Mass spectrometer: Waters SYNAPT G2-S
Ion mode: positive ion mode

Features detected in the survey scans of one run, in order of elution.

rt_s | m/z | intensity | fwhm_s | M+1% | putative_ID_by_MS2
442 | 181.1005 | 2.6e3 | 30 | - |
442 | 380.2753 | 2.5e3 | 46 | - |
442 | 354.1714 | 2.5e3 | 26 | - |
442 | 368.1866 | 2.5e3 | 21 | - |
442 | 241.1581 | 2.4e3 | 30 | - |
442 | 500.2110 | 2.4e3 | 26 | - |
446 | 462.2649 | 9.4e5 | 30 | 26 | C26H40NO4S+
446 | 480.2752 | 3.1e5 | 30 | 26 |
446 | 538.2774 | 1.7e5 | 30 | 28 |
446 | 498.2854 | 1.1e5 | 30 | 26 |
446 | 554.2440 | 5.3e4 | 33 | 29 |
446 | 560.2594 | 5.2e4 | 33 | 27 |
446 | 572.2149 | 2.1e4 | 30 | 35 |
446 | 250.6098 | 1.5e4 | 33 | 27 |
446 | 413.2642 | 1.4e4 | 33 | 31 |
446 | 465.2651 | 1.4e4 | 21 | - |
446 | 473.3225 | 1.3e4 | 30 | - |
446 | 280.1091 | 1.1e4 | 30 | 34 |
446 | 259.5964 | 8.2e3 | 17 | 32 |
446 | 795.9201 | 5.4e3 | 21 | 90 |
446 | 281.1076 | 5.4e3 | 38 | - |
446 | 576.2313 | 5.4e3 | 47 | 33 |
446 | 377.2281 | 5.3e3 | 30 | - |
446 | 179.0849 | 4.7e3 | 30 | - |
446 | 481.2380 | 4.5e3 | 26 | - |
446 | 536.2325 | 3.9e3 | 47 | - |
446 | 806.9083 | 3.7e3 | 21 | - |
446 | 803.9029 | 3.6e3 | 21 | 84 |
446 | 420.2176 | 3.2e3 | 21 | - |
446 | 829.3956 | 3.1e3 | 21 | - |
446 | 571.2172 | 3.1e3 | 26 | - |
446 | 536.1941 | 3.0e3 | 30 | - |
446 | 178.0775 | 2.7e3 | 25 | - |
446 | 258.5958 | 2.5e3 | 26 | - |
446 | 251.1791 | 2.5e3 | 30 | - |
446 | 421.2221 | 2.5e3 | 17 | - |
446 | 556.2013 | 2.4e3 | 21 | - |
451 | 353.2458 | 3.8e4 | 26 | - |
451 | 389.2671 | 3.2e4 | 17 | - |
451 | 371.2562 | 2.6e4 | 33 | - |
451 | 455.3132 | 1.0e4 | 51 | - |
451 | 183.1164 | 6.3e3 | 35 | - |
451 | 439.3188 | 4.7e3 | 17 | - |
451 | 457.3277 | 4.3e3 | 38 | - |
451 | 307.1873 | 2.6e3 | 26 | - |
451 | 393.3121 | 2.3e3 | 55 | - |
455 | 355.2620 | 1.1e6 | 17 | 23 |
455 | 431.2748 | 4.1e5 | 17 | - |
455 | 373.2723 | 2.6e5 | 17 | - |
455 | 277.1403 | 1.5e4 | 21 | - |
455 | 213.1632 | 1.2e4 | 17 | - |
455 | 245.1530 | 1.0e4 | 30 | - |
455 | 273.1835 | 5.5e3 | 38 | - |
455 | 247.1685 | 5.4e3 | 17 | - |
455 | 142.0769 | 5.1e3 | 30 | - |
455 | 171.1165 | 4.9e3 | 38 | - |
455 | 233.1526 | 3.1e3 | 33 | - |
455 | 187.1477 | 2.8e3 | 38 | - |
455 | 427.3203 | 2.5e3 | 21 | - |
460 | 495.3045 | 1.9e4 | 16 | - |
460 | 415.3212 | 7.9e3 | 25 | - |
460 | 469.3273 | 4.2e3 | 12 | - |
460 | 409.3080 | 2.9e3 | 16 | - |
463 | 387.1779 | 1.4e4 | 21 | - |
463 | 263.1632 | 8.0e3 | 21 | - |
463 | 105.0699 | 7.6e3 | 17 | - |
463 | 173.0792 | 2.9e3 | 21 | - |
463 | 595.2819 | 2.8e3 | 38 | - |
467 | 100.9568 | 5.2e3 | 135 | - |
467 | 441.3344 | 4.1e3 | 12 | - |
467 | 375.1760 | 3.7e3 | 12 | - |
467 | 669.3209 | 2.5e3 | 38 | - |
467 | 579.2660 | 2.3e3 | 42 | - |
472 | 655.3413 | 1.9e4 | 26 | - |
472 | 389.1915 | 1.4e4 | 21 | 24 |
472 | 139.9878 | 8.2e3 | 135 | - |
472 | 413.3039 | 5.8e3 | 26 | - |
472 | 431.3134 | 4.1e3 | 21 | - |
472 | 115.9641 | 4.0e3 | 115 | - |
472 | 141.9832 | 3.4e3 | 158 | - |
472 | 265.1788 | 2.9e3 | 42 | - |
472 | 555.2886 | 2.9e3 | 33 | - |
472 | 429.2973 | 2.4e3 | 33 | - |
476 | 445.2927 | 4.0e4 | 12 | 27 |
476 | 269.2256 | 2.3e4 | 17 | - |
476 | 359.2181 | 1.7e4 | 17 | 21 |
476 | 341.2074 | 7.0e3 | 17 | - |
476 | 338.2656 | 4.6e3 | 34 | - |
476 | 301.2151 | 4.0e3 | 17 | - |
476 | 335.2182 | 3.7e3 | 22 | 20 |
476 | 449.3231 | 2.9e3 | 26 | - |
476 | 319.2254 | 2.8e3 | 24 | - |
481 | 279.1226 | 1.2e4 | 21 | - |
481 | 336.2501 | 7.9e3 | 26 | - |
481 | 405.1863 | 4.6e3 | 17 | - |
484 | 437.1917 | 6.7e5 | 21 | - |
484 | 453.1654 | 2.8e5 | 12 | - |
484 | 415.2100 | 1.3e5 | 33 | - |
484 | 119.0856 | 6.6e4 | 17 | - |
484 | 337.2340 | 1.0e4 | 21 | - |
